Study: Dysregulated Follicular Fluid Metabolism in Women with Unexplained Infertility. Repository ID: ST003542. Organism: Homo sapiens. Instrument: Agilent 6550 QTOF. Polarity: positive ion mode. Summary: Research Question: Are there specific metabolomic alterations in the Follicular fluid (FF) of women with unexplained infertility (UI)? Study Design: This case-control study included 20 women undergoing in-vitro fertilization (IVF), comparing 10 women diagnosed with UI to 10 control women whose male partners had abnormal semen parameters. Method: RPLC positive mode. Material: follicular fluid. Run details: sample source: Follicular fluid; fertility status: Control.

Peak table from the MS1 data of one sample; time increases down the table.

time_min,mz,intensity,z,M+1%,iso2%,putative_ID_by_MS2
5.49,344.2235,1.6e5,1,14,-,
5.49,327.1970,1.1e5,1,17,-,
5.49,123.1147,2.9e4,1,11,-,
5.49,372.2534,2.7e4,-,-,-,
5.49,424.2996,2.2e4,1,29,-,
5.53,485.3530,1.3e6,1,27,4,C26H49N2O6+
5.53,243.1800,6.8e5,2,29,-,
5.53,521.3296,5.0e5,1,29,35,
5.53,302.1918,8.3e4,-,-,-,
5.53,333.1836,6.6e4,-,-,-,
5.53,260.1820,6.0e4,1,14,-,
5.53,231.1667,5.1e4,1,11,-,
5.53,311.2000,3.1e4,-,-,-,
5.53,102.0898,3.0e4,-,-,-,
5.53,328.2272,1.8e4,-,-,-,
5.57,238.0964,7.1e5,1,13,30,
5.57,125.0134,1.4e5,1,8,30,
5.57,207.0541,4.9e4,1,14,59,
5.57,300.2126,4.2e4,1,22,-,
5.57,220.0854,3.9e4,1,17,34,
5.57,460.2481,3.8e4,1,24,7,
5.57,347.1628,2.6e4,1,15,-,
5.57,195.0970,2.4e4,1,13,-,
5.57,311.1422,2.0e4,1,18,-,
5.63,336.1115,4.9e5,1,16,2,
5.63,310.1968,5.4e4,-,-,-,
5.63,624.2639,2.7e4,1,39,37,
5.63,109.0995,2.5e4,1,11,-,
5.63,179.0609,2.1e4,-,-,-,
5.67,340.2554,5.1e5,1,20,-,
5.67,334.1735,8.0e4,1,19,59,
5.67,362.2364,8.0e4,1,18,-,
5.67,385.3122,4.3e4,1,21,-,
5.67,322.2439,2.9e4,-,-,-,
5.67,363.1935,2.5e4,1,17,-,
5.67,358.2376,2.4e4,1,19,-,
5.75,248.2186,3.0e5,1,12,-,
5.75,585.3671,9.2e4,1,29,6,
5.75,106.0843,8.7e4,-,-,-,
5.75,360.2330,4.2e4,1,21,-,
5.75,347.2003,3.2e4,-,-,-,
5.75,331.2048,2.5e4,-,-,-,
5.75,293.1865,2.5e4,2,36,-,
5.75,361.1781,2.1e4,1,19,-,
5.75,308.1813,1.9e4,1,28,-,
5.75,251.1239,1.8e4,1,16,-,
5.80,387.1757,1.2e6,1,22,3,
5.80,368.0833,9.0e5,1,17,6,
5.80,105.0683,3.3e5,1,8,-,
5.80,404.2016,1.9e5,1,22,4,C22H30NO6+
5.80,409.1568,1.2e5,1,22,4,
5.80,286.1971,7.7e4,1,17,-,
5.80,311.1814,3.4e4,-,-,-,
5.80,267.1185,3.2e4,1,17,-,
5.80,171.1464,2.8e4,-,-,-,
5.80,425.1306,2.1e4,1,25,12,
5.80,312.2113,1.8e4,-,-,-,
5.80,281.0976,1.6e4,1,20,-,
5.84,388.2498,3.5e5,1,15,3,
5.84,393.2043,1.9e5,1,16,-,
5.84,371.2227,1.1e5,1,20,-,
5.84,418.2168,8.0e4,1,24,-,
5.84,416.2794,3.9e4,-,-,-,
5.84,121.0629,3.7e4,-,-,-,
5.84,377.2091,3.5e4,1,16,7,
5.84,372.2531,3.3e4,1,21,-,
5.84,122.0945,2.6e4,-,-,-,
5.90,432.2331,1.3e6,1,24,4,C24H34NO6+
5.90,111.0423,1.5e5,-,-,-,
5.95,130.1572,8.9e5,1,8,-,
5.95,218.2080,6.6e4,1,12,-,
5.95,294.1558,3.4e4,1,20,-,
5.95,359.1986,1.8e4,1,20,-,
5.95,177.0856,1.8e4,-,-,-,
6.02,323.1422,5.1e4,1,21,-,
6.02,269.1343,2.9e4,1,14,-,
6.02,391.2247,2.8e4,1,20,-,
6.02,209.1140,2.2e4,1,19,-,
6.02,107.0840,2.1e4,-,-,-,
6.02,241.1399,2.0e4,1,15,-,
6.02,386.2685,1.9e4,-,-,-,
6.02,163.0723,1.8e4,-,-,-,
6.02,181.1193,1.6e4,-,-,-,
6.07,430.2382,2.0e5,1,22,-,
6.07,346.2174,6.0e4,-,-,-,
6.07,225.0872,4.1e4,1,16,-,
6.07,402.2662,2.2e4,1,21,-,
6.07,358.2520,2.1e4,1,23,-,
6.07,173.0715,2.1e4,-,-,-,
6.07,483.2996,2.1e4,1,31,-,
6.12,288.2131,3.0e5,-,-,-,
6.12,302.2280,8.1e4,1,18,-,
6.12,265.1920,7.1e4,2,30,-,
6.12,529.3776,6.0e4,1,31,-,
6.12,347.2169,3.0e4,-,-,-,
6.12,516.2944,2.2e4,1,37,11,
6.17,437.2300,1.7e5,1,19,4,
6.17,415.2480,1.0e5,-,-,-,
6.17,433.2771,8.4e4,-,-,-,
6.17,416.2775,3.5e4,1,18,-,
6.17,315.1997,2.9e4,2,37,-,
6.17,521.2499,2.2e4,-,-,-,
6.17,352.2068,2.1e4,-,-,-,
6.17,421.2346,2.0e4,1,22,-,
6.17,243.0979,2.0e4,1,17,-,
6.17,275.1239,1.8e4,1,22,-,
6.17,629.3924,1.7e4,1,33,-,
6.22,314.2286,3.8e5,1,17,-,
6.22,389.2463,3.1e4,-,-,-,
6.22,329.1312,2.1e4,1,18,-,
6.22,140.1049,1.9e4,-,-,-,
6.28,246.2393,2.1e5,1,15,2,
6.28,112.1105,6.2e4,-,-,-,
6.28,283.1136,3.5e4,1,16,-,
6.28,142.9991,3.0e4,-,-,-,
6.28,235.1294,2.8e4,1,18,-,
6.28,430.2942,2.3e4,1,21,-,
6.33,366.0674,1.8e6,1,18,-,
6.33,158.1516,4.6e5,1,10,-,
6.33,279.0897,3.4e5,1,17,-,
6.33,453.3379,3.3e5,1,25,4,
6.33,475.3194,1.4e5,-,-,-,
6.33,300.1953,9.4e4,2,34,-,
6.33,635.3587,4.7e4,1,31,34,
6.33,425.1508,3.9e4,1,25,-,
6.33,448.2272,3.5e4,1,36,16,
6.33,498.3943,3.1e4,1,32,-,
6.33,555.3563,1.9e4,1,33,-,
6.38,599.3835,2.7e5,1,29,6,
6.38,443.2844,6.2e4,1,43,-,
6.43,331.2226,2.0e6,1,22,-,
6.43,476.3020,3.5e5,1,20,-,
6.43,481.2558,1.2e5,1,19,-,
6.43,384.7670,9.1e4,2,47,-,
6.43,459.2738,6.9e4,-,-,-,
6.43,328.2433,4.4e4,1,21,-,
6.43,504.3309,4.0e4,1,24,-,
6.43,560.3201,3.6e4,1,30,-,
6.43,271.0746,3.0e4,1,19,-,
6.43,565.2756,2.8e4,-,-,-,
6.48,333.2350,1.0e5,1,17,3,
6.48,340.2452,2.4e4,1,24,-,
6.48,372.2499,1.7e4,1,29,-,
6.56,316.2439,2.5e5,-,-,-,
6.56,228.2287,1.0e5,1,17,-,
6.56,289.2126,4.0e4,1,22,-,
6.56,123.0786,3.2e4,1,12,-,
6.56,474.3193,2.0e4,-,-,-,
6.65,406.2377,2.4e4,1,28,-,
6.71,520.3269,2.7e5,1,22,4,
6.71,387.1872,1.6e5,1,18,-,
6.71,525.2818,7.8e4,1,25,-,
6.71,434.2684,6.3e4,1,27,-,
6.71,604.3462,4.6e4,1,31,-,
6.71,503.3000,4.1e4,-,-,-,
6.71,230.2443,3.7e4,1,14,-,
6.71,609.3008,2.5e4,-,-,-,
6.71,409.1664,2.4e4,1,22,-,
6.71,411.1928,2.2e4,1,24,-,
6.71,184.1665,2.0e4,-,-,-,
6.71,422.0919,2.0e4,1,24,-,
6.71,350.1679,1.8e4,1,29,33,
6.71,357.1859,1.6e4,1,24,-,
6.76,274.2707,1.3e6,1,15,2,
6.76,471.3005,7.7e4,1,34,-,
6.76,277.1759,3.9e4,-,-,-,
6.76,474.2787,3.8e4,1,28,-,
6.76,548.3560,2.7e4,1,29,-,
6.76,290.2644,1.9e4,1,19,-,
6.76,103.0526,1.9e4,-,-,-,
6.82,460.2643,3.8e6,1,26,4,
6.82,119.0839,8.1e5,1,9,-,
6.82,446.2502,1.9e5,1,26,5,
6.82,281.1341,6.4e4,1,16,-,
6.82,566.4200,4.6e4,1,32,-,
6.82,235.1654,3.5e4,1,18,-,
6.82,494.2477,3.5e4,1,32,8,
6.82,588.4017,3.3e4,1,31,-,
6.82,295.1132,3.0e4,1,16,-,
6.82,397.1953,2.8e4,1,24,-,
6.82,107.0839,2.0e4,-,-,-,
6.82,486.2598,1.7e4,1,35,-,
6.87,415.2068,3.6e6,1,23,4,
6.87,135.0781,6.6e4,1,12,-,
6.87,342.2591,6.0e4,1,20,-,
6.87,453.1615,5.8e4,1,24,10,
6.87,846.4320,2.8e4,1,55,15,
6.87,117.0682,2.3e4,-,-,-,
6.87,851.3869,2.1e4,1,54,16,
6.87,149.0935,2.0e4,-,-,-,
6.91,286.1405,1.1e6,1,17,2,C17H19NO3 [M+H]+
6.91,437.1887,5.1e5,1,24,4,
6.91,350.2274,4.7e4,1,28,6,
6.91,201.0505,3.5e4,1,14,-,
6.91,241.1188,2.7e4,1,18,-,
6.91,273.1442,2.6e4,1,19,-,
6.91,249.1808,2.4e4,1,19,-,
6.91,213.1239,1.9e4,1,20,-,
6.97,564.3524,1.9e5,1,25,-,
6.97,115.0524,6.8e4,1,14,-,
